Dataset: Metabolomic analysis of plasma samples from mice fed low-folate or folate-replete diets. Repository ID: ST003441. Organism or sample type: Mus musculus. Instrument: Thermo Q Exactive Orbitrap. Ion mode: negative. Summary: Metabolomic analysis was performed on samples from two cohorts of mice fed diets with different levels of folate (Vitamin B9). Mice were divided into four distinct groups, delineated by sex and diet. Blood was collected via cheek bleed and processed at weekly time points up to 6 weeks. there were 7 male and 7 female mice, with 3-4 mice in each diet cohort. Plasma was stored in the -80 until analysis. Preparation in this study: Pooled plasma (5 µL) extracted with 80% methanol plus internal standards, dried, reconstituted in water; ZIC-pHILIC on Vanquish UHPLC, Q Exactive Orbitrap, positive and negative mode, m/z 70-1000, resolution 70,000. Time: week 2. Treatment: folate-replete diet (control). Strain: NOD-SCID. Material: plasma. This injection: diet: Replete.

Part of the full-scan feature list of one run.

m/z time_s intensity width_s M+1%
285.975 465 5.4e4 13 -
335.903 465 4.7e4 40 -
413.137 465 4.6e4 21 -
442.038 465 4.6e4 9 -
233.925 465 4.4e4 53 -
406.903 465 4.1e4 22 -
274.130 465 4.0e4 9 -
192.099 465 3.9e4 12 -
234.922 465 3.6e4 24 -
360.124 466 2.7e5 31 -
242.042 466 1.9e5 20 -
966.578 466 1.7e5 26 -
869.818 466 1.6e5 11 -
330.997 466 6.1e4 15 -
337.899 466 4.9e4 31 -
258.015 466 4.6e4 21 -
427.088 466 4.3e4 13 -
306.077 466 4.2e4 46 -
219.172 466 4.1e4 90 -
180.132 466 3.8e4 8 -
98.398 466 3.4e4 32 -
208.994 467 2.0e5 13 -
869.518 467 7.4e4 17 -
253.020 467 6.9e4 17 -
302.056 467 6.1e4 15 -
252.069 467 6.1e4 19 -
870.221 467 5.0e4 7 -
215.093 468 1.3e5 35 -
869.720 468 1.3e5 12 -
308.014 468 5.4e4 24 -
401.158 468 4.8e4 20 -
869.920 469 1.1e5 7 -
88.041 471 4.3e4 48 -
760.235 471 3.7e4 7 -
304.081 472 4.3e4 9 -
966.245 473 8.2e4 15 -
351.200 473 6.0e4 13 -
326.063 473 3.5e4 8 -
341.173 474 1.5e5 12 20
236.106 474 7.4e4 145 -
363.155 474 4.7e4 9 -
216.088 475 1.0e5 12 -
324.073 475 9.8e4 19 -
159.078 475 4.1e4 15 -
283.802 475 3.5e4 30 -
101.025 477 4.7e5 13 -
222.099 477 2.8e5 11 -
246.099 477 1.3e5 11 -
141.017 477 6.4e4 11 -
160.098 477 5.7e4 11 -
262.130 477 4.6e4 8 -
225.039 477 4.3e4 6 -
216.100 478 1.1e5 15 -
290.069 478 5.8e4 9 -
327.160 478 5.6e4 9 -
246.982 478 4.2e4 9 -
358.163 478 4.0e4 12 -
190.036 478 3.9e4 57 -
158.119 479 4.5e4 13 -
99.045 479 3.7e4 137 -
225.089 481 7.4e4 20 -
361.128 481 4.9e4 31 -
259.076 481 4.8e4 11 -
396.168 481 3.5e4 45 -
242.115 482 3.7e5 19 12
343.116 482 1.7e5 11 16
278.071 482 7.7e4 12 -
132.067 482 4.7e4 21 -
416.081 482 4.7e4 19 -
299.069 484 7.2e4 11 -
202.084 484 5.0e4 13 -
361.008 485 3.5e5 14 13
107.934 485 1.8e5 161 -
360.012 485 8.7e4 15 -
438.986 485 6.5e4 13 -
282.034 485 5.0e4 12 -
225.056 485 4.4e4 32 -
253.094 485 3.9e4 13 -
320.897 485 3.5e4 28 -
205.833 486 4.5e5 110 -
105.936 486 3.2e5 227 -
313.069 486 2.0e5 12 17
207.831 486 1.6e5 111 -
251.078 486 1.1e5 11 -
306.102 486 7.0e4 11 -
124.041 486 3.9e4 134 -
173.958 487 1.5e5 39 -
367.106 487 1.1e5 11 -
206.047 487 1.0e5 33 -
165.093 487 9.9e4 154 -
177.077 487 8.7e4 12 -
215.057 487 8.1e4 84 -
155.947 487 7.9e4 40 -
239.104 487 7.0e4 14 -
134.974 487 4.6e4 34 -
137.987 487 4.4e4 19 -
366.110 487 3.9e4 8 -
204.914 487 3.9e4 30 -
301.105 488 2.7e5 12 16
329.125 488 6.6e4 79 -
187.867 488 4.7e4 54 -
206.031 488 4.4e4 32 -
201.125 488 4.3e4 13 -
88.004 488 3.7e4 40 -
331.993 488 3.5e4 10 -
132.031 490 4.2e5 15 -
342.121 490 8.8e4 12 -
114.020 490 7.7e4 19 -
156.944 490 5.7e4 34 -
220.937 490 5.0e4 34 -
312.012 490 3.6e4 21 -
127.040 490 3.4e4 38 -
276.055 491 1.3e5 12 16
174.955 491 1.0e5 88 -
146.083 491 8.9e4 27 -
194.940 491 7.8e4 28 -
188.940 491 5.1e4 30 -
228.932 491 4.5e4 28 -
259.921 491 4.3e4 87 -
281.151 491 3.8e4 45 -
102.056 492 2.0e5 14 -
195.076 492 7.4e4 11 -
122.968 492 7.0e4 32 -
203.093 492 5.4e4 13 -
358.881 492 5.2e4 23 -
347.060 492 4.1e4 11 -
175.062 493 1.6e5 12 -
298.914 493 6.8e4 37 -
344.103 493 6.1e4 12 -
240.052 493 4.3e4 9 -
94.984 493 3.7e4 20 -
236.078 493 3.7e4 9 -
203.835 494 3.9e5 112 -
338.005 494 3.5e5 8 9
204.031 494 1.0e5 15 -
327.058 494 9.4e4 11 -
171.078 494 4.8e4 11 -
415.982 494 4.6e4 7 -
140.979 494 4.2e4 23 -
375.128 494 4.1e4 9 -
135.036 494 3.4e4 8 -
186.021 496 8.7e4 9 -
162.961 496 8.1e4 30 -
386.974 496 6.4e4 11 -
308.996 496 6.3e4 12 -
264.920 496 5.1e4 9 -
242.068 496 4.1e4 11 -
353.084 496 3.8e4 7 -
287.053 497 3.8e5 13 13
111.020 497 1.8e5 13 -
300.040 497 1.7e5 65 16
260.114 497 8.3e4 11 -
254.016 497 7.0e4 34 -
202.073 497 4.5e4 9 -
140.072 498 1.4e5 140 -
90.971 498 6.3e4 90 -
255.954 498 5.3e4 8 -
144.111 498 4.3e4 109 -
356.066 498 4.0e4 12 -
155.072 498 3.9e4 93 -
739.766 499 7.3e4 20 -
396.973 499 5.2e4 6 -
354.050 499 3.6e4 7 -
167.016 500 2.6e5 11 -
338.053 500 1.7e5 15 -
152.996 500 1.1e5 8 -
359.049 500 1.1e5 11 -
173.082 500 1.1e5 12 -
359.099 500 9.2e4 12 -
267.097 500 7.0e4 12 -
287.126 500 6.8e4 14 -
214.073 500 6.6e4 8 -
305.082 500 6.2e4 9 -
166.965 500 6.0e4 12 -
514.191 500 4.6e4 7 -
201.052 500 3.8e4 8 -
168.019 501 4.1e5 11 -
195.052 501 3.4e5 11 10
249.783 501 1.3e5 6 -
887.823 501 1.2e5 18 67
182.033 501 1.2e5 9 -
124.015 501 1.2e5 12 -
887.722 501 1.0e5 22 105
251.781 501 9.4e4 5 -
247.784 501 8.5e4 6 -
413.144 501 6.6e4 9 -
378.110 501 6.5e4 11 -
217.072 501 4.0e4 86 -
341.148 501 3.5e4 9 -
165.006 501 3.4e4 9 -
167.852 503 4.4e5 8 -
80.917 503 3.4e5 4 -
166.014 503 2.6e5 11 -
357.032 503 2.5e5 7 -
211.002 503 1.4e5 9 -
807.385 503 1.2e5 7 -
173.046 503 8.6e4 140 -
258.783 503 7.6e4 7 -
133.015 503 6.6e4 16 -
229.072 503 6.6e4 76 -
